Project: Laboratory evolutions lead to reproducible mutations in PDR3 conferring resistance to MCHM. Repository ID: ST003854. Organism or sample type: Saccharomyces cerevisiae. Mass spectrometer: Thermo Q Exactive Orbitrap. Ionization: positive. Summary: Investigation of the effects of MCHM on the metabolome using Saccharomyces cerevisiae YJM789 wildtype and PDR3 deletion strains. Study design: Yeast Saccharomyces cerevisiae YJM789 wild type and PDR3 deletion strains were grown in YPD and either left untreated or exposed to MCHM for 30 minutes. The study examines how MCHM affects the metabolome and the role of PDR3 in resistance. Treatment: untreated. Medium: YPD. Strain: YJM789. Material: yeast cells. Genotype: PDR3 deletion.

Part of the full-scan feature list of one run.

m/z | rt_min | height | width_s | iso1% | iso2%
244.177 | 1.37 | 8.2e5 | 5 | - | -
172.957 | 1.37 | 2.2e5 | 6 | - | -
213.149 | 1.37 | 1.6e5 | 13 | - | -
229.166 | 1.39 | 2.1e6 | 5 | - | -
319.060 | 1.39 | 1.8e6 | 3 | - | -
219.207 | 1.39 | 1.2e6 | 3 | - | -
130.050 | 1.39 | 1.1e6 | 19 | - | -
274.140 | 1.39 | 6.1e5 | 5 | - | -
130.534 | 1.39 | 5.3e5 | 19 | - | -
115.076 | 1.39 | 5.0e5 | 4 | - | -
221.186 | 1.39 | 4.5e5 | 5 | - | -
262.187 | 1.39 | 2.8e5 | 6 | - | -
186.088 | 1.39 | 1.9e5 | 4 | - | -
306.081 | 1.40 | 1.8e6 | 4 | - | -
133.099 | 1.40 | 1.1e6 | 4 | - | -
299.160 | 1.40 | 1.1e6 | 3 | - | -
177.135 | 1.40 | 6.0e5 | 10 | - | -
232.143 | 1.40 | 5.7e5 | 5 | - | -
248.174 | 1.40 | 5.2e5 | 4 | - | -
154.990 | 1.40 | 3.9e5 | 13 | - | -
109.023 | 1.40 | 3.8e5 | 12 | - | -
349.160 | 1.40 | 2.0e5 | 3 | - | -
123.056 | 1.40 | 1.7e5 | 26 | - | -
318.181 | 1.41 | 7.5e5 | 2 | - | -
158.060 | 1.41 | 6.8e5 | 8 | - | -
638.315 | 1.41 | 6.7e5 | 3 | - | -
190.107 | 1.41 | 6.6e5 | 3 | - | -
155.082 | 1.41 | 4.6e5 | 15 | - | -
219.077 | 1.41 | 4.5e5 | 4 | - | -
342.239 | 1.41 | 4.0e5 | 2 | - | -
204.087 | 1.43 | 1.3e6 | 6 | - | -
145.050 | 1.43 | 1.3e6 | 2 | - | -
85.029 | 1.43 | 7.3e5 | 6 | - | -
127.039 | 1.43 | 5.5e5 | 6 | - | -
75.032 | 1.43 | 3.6e5 | 3 | - | -
253.127 | 1.44 | 4.6e5 | 7 | - | -
404.133 | 1.44 | 3.5e5 | 5 | - | -
144.081 | 1.45 | 2.0e6 | 5 | - | -
107.050 | 1.45 | 1.6e6 | 3 | - | -
77.039 | 1.45 | 1.5e6 | 3 | - | -
91.055 | 1.45 | 1.2e6 | 4 | - | -
243.157 | 1.45 | 1.2e6 | 4 | - | -
57.022 | 1.45 | 1.1e6 | 4 | - | -
75.032 | 1.45 | 1.1e6 | 2 | - | -
328.223 | 1.45 | 1.1e6 | 4 | - | -
174.039 | 1.45 | 8.9e5 | 3 | - | -
249.107 | 1.45 | 7.1e5 | 2 | - | -
74.024 | 1.45 | 5.9e5 | 4 | - | -
73.029 | 1.45 | 5.4e5 | 5 | - | -
79.055 | 1.45 | 5.1e5 | 3 | - | -
55.019 | 1.45 | 4.8e5 | 3 | - | -
177.075 | 1.45 | 4.0e5 | 5 | - | -
87.093 | 1.45 | 4.0e5 | 7 | - | -
69.071 | 1.47 | 2.0e6 | 3 | - | -
190.013 | 1.47 | 1.7e6 | 4 | - | -
55.055 | 1.47 | 1.1e6 | 4 | - | -
244.130 | 1.47 | 5.4e5 | 3 | - | -
156.077 | 1.47 | 5.0e5 | 4 | - | -
74.061 | 1.48 | 2.5e6 | 5 | - | -
132.125 | 1.48 | 1.9e6 | 5 | - | -
159.092 | 1.48 | 1.4e6 | 2 | - | -
72.081 | 1.48 | 8.1e5 | 5 | - | -
115.076 | 1.48 | 5.0e5 | 5 | - | -
200.165 | 1.48 | 4.1e5 | 2 | - | -
295.165 | 1.50 | 2.1e6 | 3 | - | -
140.082 | 1.50 | 1.5e6 | 6 | - | -
200.069 | 1.50 | 1.3e6 | 2 | - | -
130.065 | 1.50 | 7.6e5 | 5 | - | -
181.097 | 1.50 | 5.2e5 | 3 | - | -
304.300 | 1.50 | 4.0e5 | 15 | - | -
192.040 | 1.50 | 3.8e5 | 2 | - | -
360.362 | 1.50 | 3.7e5 | 15 | - | -
89.507 | 1.50 | 3.4e5 | 3 | - | -
539.298 | 1.50 | 2.5e5 | 13 | - | -
241.998 | 1.51 | 2.3e6 | 4 | - | -
281.009 | 1.51 | 1.1e6 | 2 | - | -
279.133 | 1.51 | 8.3e5 | 6 | - | -
84.912 | 1.51 | 4.8e5 | 4 | - | -
245.125 | 1.51 | 3.7e5 | 3 | - | -
413.194 | 1.51 | 1.8e5 | 12 | - | -
86.909 | 1.51 | 1.7e5 | 5 | - | -
309.932 | 1.52 | 2.0e6 | 2 | - | -
117.068 | 1.52 | 1.3e6 | 2 | - | -
157.097 | 1.52 | 1.3e6 | 5 | - | -
182.082 | 1.52 | 9.1e5 | 3 | - | -
143.082 | 1.52 | 7.9e5 | 3 | - | -
326.148 | 1.52 | 7.4e5 | 3 | - | -
61.011 | 1.52 | 7.3e5 | 3 | - | -
393.893 | 1.52 | 6.9e5 | 3 | - | -
208.014 | 1.52 | 6.8e5 | 6 | - | -
102.056 | 1.52 | 5.8e5 | 3 | - | -
477.855 | 1.52 | 5.6e5 | 3 | - | -
258.900 | 1.52 | 2.0e5 | 6 | - | -
365.157 | 1.52 | 1.9e5 | 13 | - | -
385.245 | 1.54 | 2.3e6 | 4 | 27 | -
178.024 | 1.54 | 1.5e6 | 3 | - | -
277.960 | 1.54 | 1.4e6 | 3 | - | -
195.996 | 1.54 | 1.2e6 | 2 | - | -
423.200 | 1.54 | 9.9e5 | 3 | - | -
275.944 | 1.54 | 7.5e5 | 3 | - | -
